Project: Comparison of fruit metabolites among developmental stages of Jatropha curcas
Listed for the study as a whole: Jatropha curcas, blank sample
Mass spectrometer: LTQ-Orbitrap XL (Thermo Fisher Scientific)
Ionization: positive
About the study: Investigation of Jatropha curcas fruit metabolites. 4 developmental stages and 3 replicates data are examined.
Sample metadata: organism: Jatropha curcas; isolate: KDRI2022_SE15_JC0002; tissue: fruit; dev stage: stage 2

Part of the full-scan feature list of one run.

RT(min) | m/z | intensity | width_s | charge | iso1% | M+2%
22.06 | 958.151 | 1.4e6 | 10 | 1 | 43 | 15
22.12 | 785.083 | 4.6e6 | 20 | 1 | 38 | 10
22.12 | 972.131 | 1.3e6 | 12 | 1 | 43 | 14
22.23 | 433.112 | 3.8e7 | 10 | 1 | 23 | 4
22.40 | 102.091 | 2.5e6 | 16 | - | - | -
22.43 | 158.003 | 1.8e6 | 7 | - | - | -
22.55 | 449.107 | 2.5e6 | 11 | 1 | 23 | 2
22.58 | 465.102 | 8.2e5 | 9 | 1 | 26 | -
22.64 | 102.091 | 2.5e6 | 24 | - | - | -
22.80 | 684.311 | 3.5e6 | 9 | 2 | 78 | -
22.92 | 569.186 | 9.0e5 | 9 | 1 | 29 | 5
22.95 | 102.091 | 2.5e6 | 8 | - | - | -
22.95 | 158.003 | 2.0e6 | 56 | - | - | -
22.95 | 618.290 | 1.2e6 | 9 | 2 | 65 | -
22.98 | 323.112 | 1.3e6 | 10 | 1 | 17 | -
23.02 | 102.091 | 2.4e6 | 8 | - | - | -
23.17 | 520.232 | 1.4e6 | 17 | 1 | 24 | 5
23.23 | 435.128 | 4.3e6 | 13 | 1 | 23 | 2
23.23 | 579.170 | 3.2e6 | 9 | 1 | 29 | 4
23.26 | 451.123 | 2.5e6 | 11 | 1 | 24 | 2
23.26 | 305.065 | 7.5e5 | 11 | 1 | 13 | -
23.42 | 158.003 | 1.8e6 | 28 | - | - | -
23.54 | 102.091 | 2.5e6 | 13 | - | - | -
23.58 | 153.127 | 7.4e5 | 9 | 1 | 11 | -
23.61 | 102.091 | 2.2e6 | 11 | - | - | -
23.79 | 373.222 | 9.5e5 | 9 | 1 | 18 | -
23.86 | 102.091 | 2.4e6 | 11 | - | - | -
23.89 | 158.003 | 1.8e6 | 11 | - | - | -
23.98 | 158.003 | 1.8e6 | 6 | - | - | -
24.01 | 102.091 | 2.4e6 | 6 | - | - | -
24.04 | 158.003 | 2.0e6 | 15 | - | - | -
24.04 | 753.093 | 1.2e6 | 15 | 1 | 40 | 9
24.07 | 417.118 | 1.3e6 | 9 | 1 | 24 | 1
24.14 | 102.091 | 2.4e6 | 43 | - | - | -
24.51 | 158.003 | 2.1e6 | 17 | - | - | -
24.51 | 236.184 | 1.2e6 | 1776 | - | - | -
24.51 | 811.416 | 9.8e5 | 880 | - | - | -
24.64 | 158.003 | 1.8e6 | 9 | - | - | -
24.79 | 102.091 | 2.1e6 | 8 | - | - | -
25.07 | 102.091 | 2.3e6 | 8 | - | - | -
25.07 | 810.414 | 2.2e6 | 892 | - | - | -
25.36 | 102.091 | 2.3e6 | 23 | - | - | -
25.36 | 158.003 | 1.7e6 | 19 | - | - | -
25.42 | 102.091 | 2.0e6 | 8 | - | - | -
25.73 | 102.091 | 2.0e6 | 15 | - | - | -
25.73 | 158.003 | 1.5e6 | 24 | - | - | -
25.76 | 417.117 | 1.1e6 | 9 | 1 | 22 | 2
25.89 | 466.264 | 1.2e6 | 17 | 1 | 19 | 2
25.92 | 345.060 | 1.3e6 | 9 | 1 | 20 | -
26.07 | 158.003 | 1.6e6 | 21 | - | - | -
26.10 | 102.091 | 2.3e6 | 19 | - | - | -
26.17 | 102.091 | 2.2e6 | 8 | - | - | -
26.29 | 158.003 | 1.5e6 | 30 | - | - | -
26.70 | 207.159 | 2.4e6 | 13 | 1 | 11 | 1
26.70 | 224.185 | 1.4e6 | 13 | 1 | 14 | -
26.70 | 252.217 | 7.4e5 | 13 | 1 | 12 | -
27.04 | 102.091 | 2.3e6 | 30 | - | - | -
27.17 | 102.091 | 2.4e6 | 8 | - | - | -
27.17 | 810.915 | 2.1e6 | 885 | - | - | -
27.17 | 158.003 | 1.5e6 | 30 | - | - | -
27.54 | 102.091 | 2.0e6 | 13 | - | - | -
27.73 | 102.091 | 2.5e6 | 17 | - | - | -
27.83 | 102.091 | 2.1e6 | 9 | - | - | -
27.98 | 158.003 | 1.3e6 | 60 | - | - | -
28.07 | 102.091 | 2.3e6 | 9 | - | - | -
28.14 | 102.091 | 2.4e6 | 6 | - | - | -
28.23 | 102.091 | 2.1e6 | 6 | - | - | -
28.45 | 158.003 | 1.1e6 | 11 | - | - | -
28.48 | 102.091 | 2.3e6 | 19 | - | - | -
28.61 | 102.091 | 2.3e6 | 28 | - | - | -
28.67 | 158.003 | 1.1e6 | 17 | - | - | -
28.89 | 158.003 | 9.6e5 | 34 | - | - | -
29.02 | 102.091 | 1.9e6 | 8 | - | - | -
29.14 | 600.294 | 7.1e5 | 9 | 1 | 29 | -
29.27 | 102.091 | 2.3e6 | 21 | - | - | -
29.52 | 102.091 | 2.1e6 | 9 | - | - | -
29.58 | 158.003 | 9.1e5 | 25 | - | - | -
29.80 | 102.091 | 2.1e6 | 8 | - | - | -
29.87 | 158.003 | 7.0e5 | 13 | - | - | -
29.96 | 102.091 | 2.3e6 | 26 | - | - | -
30.02 | 346.258 | 6.5e6 | 13 | 1 | 20 | 1
30.02 | 293.211 | 5.6e6 | 11 | 1 | 19 | 2
30.02 | 311.221 | 3.0e6 | 11 | 1 | 21 | 1
30.02 | 275.200 | 2.9e6 | 11 | 1 | 19 | 1
30.02 | 657.457 | 2.2e6 | 9 | 1 | 40 | 8
30.02 | 351.214 | 1.7e6 | 13 | 1 | 17 | 1
30.02 | 213.148 | 1.5e6 | 11 | 1 | 12 | -
30.02 | 679.438 | 1.3e6 | 11 | 1 | 39 | 8
30.02 | 195.138 | 1.3e6 | 11 | 1 | 13 | -
30.02 | 674.483 | 7.3e5 | 9 | 1 | 40 | 6
30.14 | 102.091 | 2.0e6 | 8 | - | - | -
30.24 | 102.091 | 2.3e6 | 23 | - | - | -
30.55 | 102.091 | 1.7e6 | 7 | - | - | -
30.65 | 102.091 | 2.5e6 | 24 | - | - | -
30.74 | 934.420 | 2.7e6 | 9 | 1 | 50 | 15
30.77 | 467.713 | 1.8e6 | 9 | 2 | 52 | -
30.96 | 102.091 | 2.2e6 | 8 | - | - | -
31.27 | 102.091 | 2.0e6 | 10 | - | - | -
31.31 | 195.138 | 8.5e5 | 12 | 1 | 13 | -
31.34 | 348.274 | 2.0e6 | 27 | 1 | 19 | 1
31.34 | 295.226 | 1.5e6 | 14 | 1 | 19 | 2
31.34 | 213.148 | 1.0e6 | 12 | 1 | 14 | -
31.44 | 102.091 | 2.5e6 | 18 | - | - | -
31.57 | 102.091 | 1.9e6 | 11 | - | - | -
31.69 | 269.174 | 2.0e6 | 11 | 1 | 17 | 1
31.90 | 102.091 | 2.0e6 | 8 | - | - | -
32.09 | 102.091 | 2.2e6 | 15 | - | - | -
32.19 | 102.091 | 2.2e6 | 8 | - | - | -
32.28 | 102.091 | 1.8e6 | 9 | - | - | -
32.53 | 102.091 | 2.2e6 | 6 | - | - | -
32.63 | 102.091 | 2.3e6 | 21 | - | - | -
33.07 | 102.091 | 2.2e6 | 19 | - | - | -
33.29 | 102.091 | 2.0e6 | 11 | - | - | -
33.38 | 447.214 | 1.1e6 | 13 | 1 | 21 | 2
33.44 | 102.091 | 2.1e6 | 6 | - | - | -
33.54 | 102.091 | 2.2e6 | 11 | - | - | -
33.70 | 102.091 | 2.1e6 | 7 | - | - | -
33.79 | 102.091 | 2.2e6 | 15 | - | - | -
34.09 | 435.250 | 3.4e6 | 88 | 1 | 23 | -
34.09 | 102.091 | 2.3e6 | 15 | - | - | -
34.09 | 417.240 | 6.9e5 | 86 | 1 | 25 | -
34.21 | 102.091 | 2.0e6 | 11 | - | - | -
34.24 | 452.277 | 7.7e5 | 88 | 1 | 23 | -
34.57 | 102.091 | 1.8e6 | 7 | - | - | -
34.57 | 343.295 | 9.0e5 | 11 | 1 | 21 | 2
34.64 | 367.248 | 7.7e5 | 11 | 1 | 21 | -
34.82 | 230.248 | 4.2e6 | 13 | 1 | 14 | 1
34.88 | 102.091 | 2.0e6 | 7 | - | - | -
34.91 | 431.219 | 7.0e5 | 13 | 1 | 24 | -
35.00 | 102.091 | 2.2e6 | 15 | - | - | -
35.25 | 102.091 | 2.1e6 | 10 | - | - | -
35.25 | 213.148 | 1.0e6 | 13 | 1 | 14 | -
35.25 | 195.138 | 8.7e5 | 12 | 1 | 13 | -
35.41 | 102.091 | 2.0e6 | 25 | - | - | -
35.64 | 228.196 | 9.4e5 | 23 | 1 | 15 | -
35.70 | 102.091 | 2.0e6 | 8 | - | - | -
35.77 | 540.612 | 7.9e5 | 411 | - | - | -
35.86 | 102.091 | 1.8e6 | 8 | - | - | -
35.92 | 540.946 | 7.1e5 | 411 | - | - | -
35.96 | 102.091 | 2.2e6 | 15 | - | - | -
36.05 | 207.138 | 7.8e5 | 11 | 1 | 15 | -
36.21 | 249.206 | 6.1e6 | 19 | 1 | 14 | 1
36.21 | 271.188 | 2.2e6 | 17 | 1 | 14 | 1
36.21 | 266.232 | 1.6e6 | 21 | 1 | 15 | 1
36.31 | 102.091 | 2.0e6 | 17 | - | - | -
36.31 | 293.211 | 1.5e6 | 14 | 1 | 20 | 2
36.34 | 328.248 | 1.7e6 | 12 | 1 | 18 | 2
36.34 | 275.200 | 7.8e5 | 12 | 1 | 21 | 1
36.37 | 102.091 | 1.8e6 | 10 | - | - | -
36.40 | 677.374 | 1.7e6 | 10 | 1 | 37 | 7
36.44 | 694.400 | 1.9e6 | 12 | 1 | 35 | 7
36.44 | 367.247 | 9.3e5 | 12 | 1 | 20 | 2
36.44 | 659.363 | 7.6e5 | 14 | 1 | 38 | 8
36.44 | 497.310 | 7.3e5 | 10 | 1 | 30 | 3
36.44 | 353.268 | 7.2e5 | 10 | 1 | 23 | -
36.47 | 369.263 | 8.8e5 | 12 | 1 | 22 | 2
36.47 | 309.206 | 8.0e5 | 12 | 1 | 16 | -
36.60 | 102.091 | 1.9e6 | 18 | - | - | -
36.83 | 253.086 | 6.6e7 | 13 | 1 | 17 | 1
36.83 | 505.164 | 1.1e6 | 10 | 1 | 37 | 5
36.98 | 805.458 | 7.9e5 | 23 | - | - | -
37.03 | 767.501 | 9.4e7 | 14 | 1 | 44 | 11
37.03 | 784.529 | 9.4e5 | 17 | 1 | 38 | 9
37.08 | 767.523 | 8.6e5 | 12 | - | - | -
37.13 | 102.091 | 2.4e6 | 20 | - | - | -
37.13 | 789.484 | 2.0e6 | 23 | 1 | 40 | -
37.13 | 403.228 | 7.6e5 | 23 | 2 | 41 | -
37.23 | 102.091 | 2.1e6 | 15 | - | - | -
37.29 | 275.200 | 1.7e6 | 12 | 1 | 19 | 2
37.29 | 333.203 | 9.8e5 | 17 | 1 | 19 | 1
37.44 | 293.211 | 2.1e6 | 19 | 1 | 19 | 2
37.47 | 311.221 | 5.7e6 | 11 | 1 | 20 | 2
37.56 | 435.250 | 9.9e5 | 54 | 1 | 20 | -
37.62 | 102.091 | 1.8e6 | 8 | - | - | -
37.69 | 102.091 | 2.1e6 | 21 | - | - | -
37.90 | 476.276 | 5.6e6 | 11 | 1 | 25 | 2
37.99 | 295.226 | 7.6e5 | 19 | 1 | 21 | -
38.05 | 102.091 | 2.0e6 | 35 | - | - | -
38.05 | 369.263 | 1.2e6 | 11 | 1 | 23 | 3
38.08 | 463.232 | 9.2e5 | 14 | 1 | 28 | 3
38.11 | 349.237 | 7.8e6 | 10 | 1 | 22 | 2
38.11 | 389.229 | 1.4e6 | 12 | 1 | 23 | 2
38.43 | 520.266 | 2.1e6 | 14 | 1 | 25 | 3
38.49 | 102.091 | 1.9e6 | 13 | - | - | -
38.58 | 476.276 | 8.1e5 | 13 | 1 | 25 | 3
38.71 | 102.091 | 2.0e6 | 8 | - | - | -
38.77 | 102.091 | 1.7e6 | 9 | - | - | -
38.84 | 102.091 | 2.0e6 | 9 | - | - | -
39.02 | 351.252 | 2.2e6 | 11 | 1 | 22 | 2
39.11 | 595.287 | 6.9e5 | 14 | 1 | 27 | 6
39.32 | 295.226 | 3.7e6 | 11 | 1 | 18 | 2
39.32 | 313.237 | 1.9e6 | 11 | 1 | 21 | 1
39.41 | 102.091 | 1.9e6 | 13 | - | - | -
39.57 | 102.091 | 1.7e6 | 9 | - | - | -
39.57 | 328.248 | 1.1e6 | 11 | 1 | 21 | 1
39.60 | 293.211 | 7.5e6 | 11 | 1 | 20 | 2
39.60 | 333.203 | 2.4e6 | 11 | 1 | 20 | 1
39.60 | 311.221 | 1.7e6 | 11 | 1 | 18 | 1
39.60 | 275.200 | 9.2e5 | 11 | 1 | 18 | -
39.63 | 102.091 | 1.8e6 | 7 | - | - | -
